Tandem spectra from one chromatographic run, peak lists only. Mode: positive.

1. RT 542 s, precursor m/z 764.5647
#m/z,Abundance
764.565,999
184.075,21
602.513,10
496.319,9
497.326,9
147.115,9
334.270,9
585.502,7
761.460,7
584.492,6
508.330,6
575.483,6
482.299,5
335.214,5
202.046,5

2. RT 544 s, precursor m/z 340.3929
#m/z,Abundance
340.393,999
338.341,462
320.331,64
109.105,29
135.115,26
300.294,25
100.080,24
95.088,23
108.087,22
110.098,22
97.088,20
96.079,18
296.321,15
270.277,14
173.033,12
270.140,10
112.117,10
252.271,9

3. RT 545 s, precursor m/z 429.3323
#m/z,Abundance
429.330,999
165.090,850
177.089,369
163.115,205
191.108,174
205.123,167
166.094,149
149.097,141
247.167,84
187.114,81
219.142,74
187.149,73
199.116,69
109.100,68
95.087,62
137.101,61
175.114,60
178.094,57
203.111,55
356.389,53
160.118,53
135.125,52
167.065,51
427.280,50
179.107,49
393.350,47
177.166,46
205.159,46
133.088,43
427.313,42
242.195,41
427.394,41
113.096,40
233.187,40
163.077,39
204.111,39

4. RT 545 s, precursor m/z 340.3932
#m/z,Abundance
340.393,999
338.340,293
320.329,46
109.105,23
321.358,21
123.123,21
96.086,17
135.118,17
165.047,15
338.258,14
163.031,12
283.159,11
254.282,11
97.065,10
185.132,10
256.262,9
100.078,9
264.265,9
128.111,9
124.112,8
153.094,8
158.151,8
191.105,8
121.099,8
138.111,7
110.093,7
176.089,7
107.088,7
298.308,7

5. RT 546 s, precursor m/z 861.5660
#m/z,Abundance
787.491,999
788.497,676
789.493,275
861.564,169
805.493,100
759.488,93
786.481,71
760.493,70
787.382,66
624.408,65
259.129,62
790.506,54
260.131,48
844.576,47
843.555,46
743.511,40
585.329,36
747.430,35
761.539,33
815.581,33
610.410,32
175.079,31
762.530,31
749.429,30
749.471,28
806.521,28
556.310,26
711.447,26
179.108,26
625.413,26
785.474,24
105.073,23
552.350,22
750.436,22
381.292,22
283.019,21

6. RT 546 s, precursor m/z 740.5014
#m/z,Abundance
647.421,999
591.359,691
535.290,629
583.315,404
648.423,370
592.364,323
276.270,301
695.448,289
536.300,277
639.388,249
598.487,216
527.252,206
640.384,192
479.234,172
509.235,172
649.432,156
337.274,154
368.356,145
164.011,143
696.442,143
528.254,141
174.143,135
123.118,132
510.248,132
584.323,131
597.484,121
262.253,120
95.088,114
593.359,112
474.290,105
565.302,103
147.083,102
299.059,98
263.247,97
331.194,94
563.320,92

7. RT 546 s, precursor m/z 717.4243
#m/z,Abundance
670.406,999
669.402,676
702.406,456
575.501,430
671.414,346
497.285,267
402.285,168
599.508,153
703.417,146
576.495,135
213.124,122
704.389,121
672.419,111
621.497,106
239.238,104
687.411,101
577.515,99
121.105,95
461.205,93
119.084,83
123.117,83
498.283,83
416.302,80
630.354,80
340.359,79
109.099,77
378.225,75
482.245,68
402.234,65
647.401,65
629.367,64
164.009,59
151.145,58
481.231,58
514.238,57
125.098,56

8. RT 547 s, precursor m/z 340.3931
#m/z,Abundance
340.393,999
338.342,379
320.335,33
135.117,22
95.084,17
321.335,15
178.131,13
97.106,11
128.141,11
338.277,11
139.044,10
110.092,10
267.166,9
198.220,9
282.293,9
286.187,9
243.105,9
304.311,9
154.126,9
96.084,8
223.080,8
223.222,8
338.217,8
149.131,8
284.293,8

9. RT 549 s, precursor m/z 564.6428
#m/z,Abundance
564.643,999
282.281,36
310.312,26
562.635,19
284.330,18
256.299,17
312.364,16
282.313,12
281.286,10
548.561,10
562.488,8
262.253,8
299.306,7
327.344,7
490.335,6
561.387,6
257.231,6
109.102,6
134.114,6
163.146,6
148.121,5
296.295,5

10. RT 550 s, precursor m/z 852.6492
#m/z,Abundance
545.359,999
219.175,579
601.429,492
383.259,489
163.112,486
852.645,430
489.298,380
213.090,303
546.372,201
371.263,197
477.295,137
583.334,128
372.264,123
384.266,119
490.305,117
584.341,111
602.426,96
147.081,67
164.117,63
220.180,63
567.420,57
478.294,56
221.181,55
214.095,52
443.291,50
491.308,50
545.259,48
270.161,44
180.066,43
471.282,43
260.173,43
375.216,42
781.535,41
216.121,40
324.365,40
603.432,40

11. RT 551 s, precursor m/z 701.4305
#m/z,Abundance
701.430,999
259.170,17
601.510,9
230.093,9
186.104,8
101.076,8
264.245,6
559.475,6
149.062,6
698.502,6
600.503,6
197.134,5
359.039,5
191.144,5

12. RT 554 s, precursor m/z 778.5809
#m/z,Abundance
778.581,999
184.074,15
496.326,9
348.284,6

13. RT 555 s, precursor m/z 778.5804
#m/z,Abundance
778.580,999
184.073,45
219.174,25
496.327,11
348.286,9
616.529,6
497.325,5

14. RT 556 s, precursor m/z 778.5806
#m/z,Abundance
778.581,999
184.073,15
219.175,15
496.329,9
146.981,6
463.289,5

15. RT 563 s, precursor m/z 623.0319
#m/z,Abundance
540.006,999
623.032,916
477.990,377
558.016,298
393.971,296
455.987,234
475.996,228
620.705,219
331.954,151
413.979,144
415.972,135
541.008,126
351.959,101
289.941,64
353.956,58
269.934,55
291.938,52
395.966,49
267.943,47
125.993,39
371.970,39
287.949,38
329.955,38

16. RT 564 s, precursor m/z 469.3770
#m/z,Abundance
287.174,999
356.387,607
467.391,584
104.974,366
159.116,300
359.237,222
467.348,222
211.115,190
467.248,179
409.246,174
239.138,170
368.329,170
454.353,163
282.316,158
286.221,158
169.114,156
216.179,153
256.320,151
425.323,151
281.241,144
357.390,144
429.685,144
183.119,140
294.319,140
357.327,135
161.136,131
237.137,131
340.395,131
154.094,126
189.017,124
358.128,124

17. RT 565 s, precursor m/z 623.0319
#m/z,Abundance
540.006,999
623.034,912
477.990,348
620.703,298
558.018,294
393.969,226
475.991,222
331.953,209
455.986,184
415.971,170
413.974,134
351.957,97
541.010,93
457.985,75
289.943,62
269.938,55
300.328,55
479.001,53
287.950,51
290.925,50
329.955,46
291.939,45
125.994,44
349.968,44
373.969,43
292.920,39
270.981,38
309.950,36
542.010,36
395.967,36
414.961,35
353.951,33

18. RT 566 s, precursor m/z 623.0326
#m/z,Abundance
623.031,999
540.005,981
558.017,340
477.988,325
393.971,218
620.709,212
455.985,188
475.993,180
413.976,176
415.972,136
541.008,115
331.953,113
289.943,82
559.021,67
351.959,59
329.954,58
274.930,57
457.978,56
395.971,55
309.949,53
290.926,52
476.996,52
333.945,50
282.313,49
373.961,46
291.937,44
248.979,44
352.940,42
478.985,41
411.990,39
371.968,38
125.994,36
245.940,36

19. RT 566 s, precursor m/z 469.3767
#m/z,Abundance
287.176,999
469.378,636
356.388,405
364.391,232
467.393,229
243.211,186
467.323,177
109.105,165
104.972,162
149.135,150
368.342,146
173.131,136
161.128,133
352.348,119
121.105,112
117.077,110
114.128,100
282.308,99
150.141,97
163.147,97
325.161,97
119.082,94
205.184,94
229.192,94
98.092,93
203.138,92
129.073,90
175.153,90
185.107,90
283.212,90
288.182,90
303.212,90
335.264,89
214.130,84
227.170,84
397.409,84

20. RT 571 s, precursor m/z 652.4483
#m/z,Abundance
495.265,999
551.330,552
439.202,354
496.269,331
607.394,312
552.331,239
608.396,145
440.210,133
649.744,103
383.144,80
497.275,54
609.390,37
553.328,36
327.077,33
441.207,32
650.739,27
648.753,27

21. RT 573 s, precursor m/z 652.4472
#m/z,Abundance
495.266,999
551.327,516
496.268,315
439.203,308
607.389,254
552.332,190
440.205,111
608.400,104
383.140,92
497.277,62
553.325,44
649.737,32

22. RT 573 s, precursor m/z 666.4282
#m/z,Abundance
495.266,999
551.328,544
629.371,439
439.201,385
496.269,320
607.391,254
552.332,210
440.198,94
608.391,83
497.269,74
622.028,62
383.139,60
553.340,39
282.321,26
441.223,23
439.154,22
301.326,22

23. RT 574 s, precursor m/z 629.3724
#m/z,Abundance
629.370,999
627.493,103
627.544,102
109.102,45
299.061,45
325.155,40
125.094,39
193.123,33
285.012,32
531.506,32
184.082,31
233.149,30
347.253,30
363.166,29
441.203,28
213.117,26
265.198,26
189.175,26
185.120,26
269.984,26
453.375,26
411.223,25
627.337,25
499.372,25
497.436,24
354.411,24
340.356,23
306.246,23

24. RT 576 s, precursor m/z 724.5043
#m/z,Abundance
623.386,999
567.322,848
511.261,814
679.447,553
624.386,535
680.454,443
568.324,261
512.267,258
681.454,167
625.389,101
685.448,71
569.326,65
455.204,62
123.116,55
149.098,49
664.467,46
120.964,45
328.326,43
513.275,43
279.274,40
166.093,40
319.358,38
509.256,38
322.210,35
297.249,34
282.282,33
623.273,33
603.531,32
456.183,32
679.313,32
165.019,30
223.112,30
124.091,29
415.215,29
409.254,29
486.350,29

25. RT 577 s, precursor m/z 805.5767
#m/z,Abundance
772.579,999
773.581,545
511.355,466
219.174,343
568.426,286
805.572,175
553.399,154
512.363,150
774.580,145
305.182,131
567.416,120
554.404,111
216.155,107
509.346,101
555.420,99
124.087,93
513.357,91
569.426,90
349.258,72
510.343,72
217.157,70
566.417,70
716.507,67
715.503,54
361.252,51
758.570,50
317.206,49
306.183,48
527.358,47
215.143,46
757.548,44
775.586,44
731.504,44
220.173,43
624.384,42
163.112,40

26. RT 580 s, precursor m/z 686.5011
#m/z,Abundance
101.073,999
474.315,353
530.374,301
586.450,149
587.441,97
475.313,94
418.249,90
102.077,69
102.129,66
531.383,59
160.078,31
95.059,29
362.182,29
132.088,27
532.393,27
98.073,26
153.127,26
419.237,25
545.450,25
217.200,25
531.315,24
291.204,24
100.111,23
175.145,23

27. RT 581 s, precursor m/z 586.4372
#m/z,Abundance
474.312,999
418.250,496
475.314,302
530.373,257
362.186,178
419.252,130
531.377,115
586.440,65
476.318,54
363.190,35
306.126,32
282.163,30
324.210,26

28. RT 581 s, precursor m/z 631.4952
#m/z,Abundance
474.312,999
530.375,708
586.436,342
475.316,268
531.378,215
418.249,212
587.442,143
362.187,61
476.314,52
419.251,48
588.444,37
532.377,37

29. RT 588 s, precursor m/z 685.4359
#m/z,Abundance
685.434,999
497.279,247
629.372,131
498.280,58
423.206,57
573.305,51
630.380,47
441.216,47
574.331,27
631.372,23
683.563,18
361.248,17
282.287,15
355.080,13
417.301,13
629.304,13
96.092,13
665.455,12
517.253,12
476.355,11
347.175,10
211.057,10
265.106,10
324.357,10
553.334,10
223.058,10
411.382,10

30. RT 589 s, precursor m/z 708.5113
#m/z,Abundance
551.328,999
495.270,764
439.203,528
552.332,431
607.389,413
496.267,230
363.170,229
608.395,229
419.231,187
440.205,142
383.140,139
307.109,101
553.337,84
663.455,82
609.400,54
497.267,52
385.151,50
475.309,48
664.469,42
441.204,32
665.460,32
476.309,30
301.343,30
611.471,30
421.243,29
124.114,28
610.395,28
705.591,28
117.143,27
317.220,27
327.079,25
374.261,25
455.324,25
253.229,24
210.157,24
300.320,24

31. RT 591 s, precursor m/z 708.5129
#m/z,Abundance
551.328,999
495.265,986
439.205,646
607.392,594
552.335,387
496.268,291
440.207,271
608.396,244
383.139,172
663.450,159
300.327,107
553.339,101
664.467,84
384.145,74
609.392,55
441.201,49
363.174,37
497.281,35
300.297,30
552.264,30
123.094,28
665.454,24
178.966,23
708.522,23
362.126,22
231.145,21
301.333,21
607.305,21
107.089,21
583.308,20
597.507,20

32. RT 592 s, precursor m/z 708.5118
#m/z,Abundance
495.265,999
551.327,809
439.202,551
607.387,368
552.331,322
496.264,223
608.390,160
383.137,144
664.457,100
440.213,80
663.451,72
300.327,56
497.274,41
609.382,34
553.339,32
384.140,29
327.075,22

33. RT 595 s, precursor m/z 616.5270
#m/z,Abundance
616.524,999
574.059,43
319.162,40
154.166,37
188.025,35
280.169,31
433.375,31
150.126,31
323.200,31
480.427,31
367.169,29
613.474,29
193.056,28
123.116,27
137.143,27
344.252,27

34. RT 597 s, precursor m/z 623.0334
#m/z,Abundance
623.029,999
540.005,825
620.707,527
558.016,344
477.990,321
455.985,240
300.326,235
541.015,171
331.956,170
393.970,157
415.971,141
475.992,140
457.978,112
351.959,101
413.977,92
125.991,84
373.961,82
274.933,70
291.933,69
289.941,67
620.659,65
559.032,63
282.313,61
352.941,61
333.947,54
495.992,54
204.977,51
272.937,49
247.920,47
301.333,46
372.951,45
290.927,44
511.272,44
270.925,43
292.940,43
475.942,43

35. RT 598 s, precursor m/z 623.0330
#m/z,Abundance
623.033,999
540.005,899
620.705,510
558.018,390
477.990,336
475.995,180
300.325,164
415.970,163
413.974,139
393.968,116
541.010,110
331.955,97
455.985,87
354.945,83
353.962,67
391.974,66
373.955,66
455.194,65
351.962,60
301.331,59
494.010,57
282.325,55
311.289,55
511.259,53
245.935,51
604.635,50
316.942,47
334.930,47
456.999,47
478.967,44
125.990,44
621.412,43
619.690,40
124.089,39
291.938,39
227.931,37

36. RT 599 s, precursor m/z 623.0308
#m/z,Abundance
540.007,999
623.033,963
620.703,399
558.017,360
393.969,276
477.990,241
475.996,238
455.982,232
415.971,198
413.971,142
300.325,123
290.927,114
331.953,101
541.002,96
351.958,90
457.983,87
289.942,62
282.314,59
309.947,59
455.201,58
204.979,54
245.941,53
353.955,52
478.979,52
301.332,50
542.020,47
395.953,47
269.941,47
298.308,45
247.997,44
282.281,44
290.008,44
292.914,43
355.374,43
340.358,39
333.948,39

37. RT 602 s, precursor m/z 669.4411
#m/z,Abundance
669.438,999
622.022,48
667.580,42
667.532,39
625.021,28
300.285,27
303.194,27
536.345,27
325.290,26
425.176,25
95.088,25
419.225,25
537.302,24
266.164,23
650.449,23
391.036,23
352.392,22
313.274,21
543.360,21
383.197,21
251.181,21
291.308,21
328.355,21
407.328,21
502.393,21

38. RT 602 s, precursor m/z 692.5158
#m/z,Abundance
535.333,999
591.398,594
647.456,354
592.398,333
536.338,275
537.310,217
593.379,215
649.445,171
648.464,136
481.246,125
479.263,107
575.512,91
594.372,91
538.330,86
482.262,67
650.445,59
595.384,59
597.477,57
425.197,53
495.271,45
119.090,40
385.209,37
598.488,34
576.491,33
369.121,31
433.224,31
174.135,29
242.138,29
202.079,27
690.799,27
689.577,27
123.118,27
110.108,26
133.984,26
328.355,26
173.026,25

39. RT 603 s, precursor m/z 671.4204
#m/z,Abundance
671.420,999
669.441,288
669.571,52
347.221,50
669.373,43
595.383,43
218.133,40
203.190,38
575.517,37
308.306,37
375.082,36
625.506,36
167.127,35
265.154,33
217.197,32
222.158,31
651.441,29
385.153,29
543.200,29
263.227,28
395.366,27
166.099,25
169.055,25

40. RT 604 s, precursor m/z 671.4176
#m/z,Abundance
671.422,999
669.432,213
669.577,98
210.185,93
575.493,91
669.630,88
109.067,79
133.099,72
121.104,69
245.228,69
304.023,66
377.287,65
378.265,64
625.569,64
251.122,62
625.496,60
193.161,59
347.193,59
165.054,58
331.187,55
459.227,55

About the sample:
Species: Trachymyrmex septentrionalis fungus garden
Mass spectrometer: maXis
This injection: method: C18 reversed phase, ESI positive, maXis Q-TOF; material: fungus garden; extract: dichloromethane:methanol 2:1
Title: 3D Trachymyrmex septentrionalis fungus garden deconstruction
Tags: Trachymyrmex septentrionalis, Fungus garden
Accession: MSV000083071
